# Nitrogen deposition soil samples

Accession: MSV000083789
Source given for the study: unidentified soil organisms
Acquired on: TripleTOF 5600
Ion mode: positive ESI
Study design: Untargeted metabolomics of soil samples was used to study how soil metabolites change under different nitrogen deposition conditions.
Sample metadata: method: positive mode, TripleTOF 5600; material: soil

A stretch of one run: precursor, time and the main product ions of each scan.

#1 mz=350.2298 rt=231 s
46.070 (3), 72.083 (4), 88.082 (5), 101.948 (2), 135.070 (5), 162.048 (3), 162.114 (7), 183.066 (4), 217.064 (6), 230.883 (17), 259.060 (2), 278.080 (5), 332.220 (11), 350.234 (100)

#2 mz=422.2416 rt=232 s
46.068 (100), 80.051 (31), 95.086 (20), 101.062 (63), 173.128 (27), 198.148 (49), 216.161 (20), 217.058 (10), 292.109 (36), 351.205 (26), 404.160 (42), 404.283 (28), 422.237 (57)

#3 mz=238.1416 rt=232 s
46.066 (53), 56.967 (20), 113.972 (28), 220.118 (38), 238.145 (100)

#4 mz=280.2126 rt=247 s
46.069 (36), 57.072 (6), 65.042 (7), 81.051 (6), 93.034 (8), 94.044 (3), 101.063 (4), 121.029 (20), 122.036 (6), 149.025 (100), 150.027 (89), 160.993 (4), 189.057 (3), 196.060 (3)

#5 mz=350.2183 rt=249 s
46.068 (100), 84.956 (12), 115.073 (9), 123.122 (6), 133.063 (11), 162.113 (11), 181.050 (11), 219.124 (17), 222.147 (13), 231.911 (13), 238.116 (13), 241.153 (13), 248.908 (18), 258.243 (14)

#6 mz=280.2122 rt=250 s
46.067 (11), 65.039 (5), 66.044 (8), 121.028 (15), 122.033 (7), 149.024 (90), 150.026 (100)

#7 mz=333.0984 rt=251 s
136.018 (7), 151.036 (2), 166.029 (3), 179.045 (4), 209.045 (100), 219.032 (10), 231.904 (5)

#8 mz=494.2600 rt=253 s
46.068 (43), 87.048 (6), 155.066 (100), 259.116 (22), 345.138 (25), 363.166 (89)

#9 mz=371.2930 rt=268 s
73.048 (58), 133.011 (8), 147.068 (9), 207.029 (6), 248.986 (7), 250.967 (35), 265.022 (8), 267.001 (100), 273.186 (6), 281.050 (18), 290.216 (6), 291.192 (6), 355.070 (44), 355.100 (10)

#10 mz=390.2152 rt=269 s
46.069 (16), 60.085 (11), 73.046 (8), 91.056 (18), 105.068 (10), 107.051 (22), 147.081 (23), 173.077 (32), 243.037 (30), 266.999 (47), 268.994 (40), 355.070 (100), 355.217 (27), 373.094 (9)

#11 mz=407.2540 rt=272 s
80.051 (5), 105.070 (9), 117.069 (7), 119.088 (11), 131.084 (20), 157.101 (4), 167.067 (4), 180.095 (14), 182.112 (14), 210.137 (5), 301.141 (18), 389.234 (27), 407.257 (100)

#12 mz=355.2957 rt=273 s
45.023 (13), 73.047 (28), 93.070 (25), 97.076 (13), 121.069 (14), 247.041 (41), 250.961 (41), 255.095 (31), 266.998 (100), 275.200 (43), 292.223 (55), 292.231 (33), 309.128 (45), 355.293 (24)
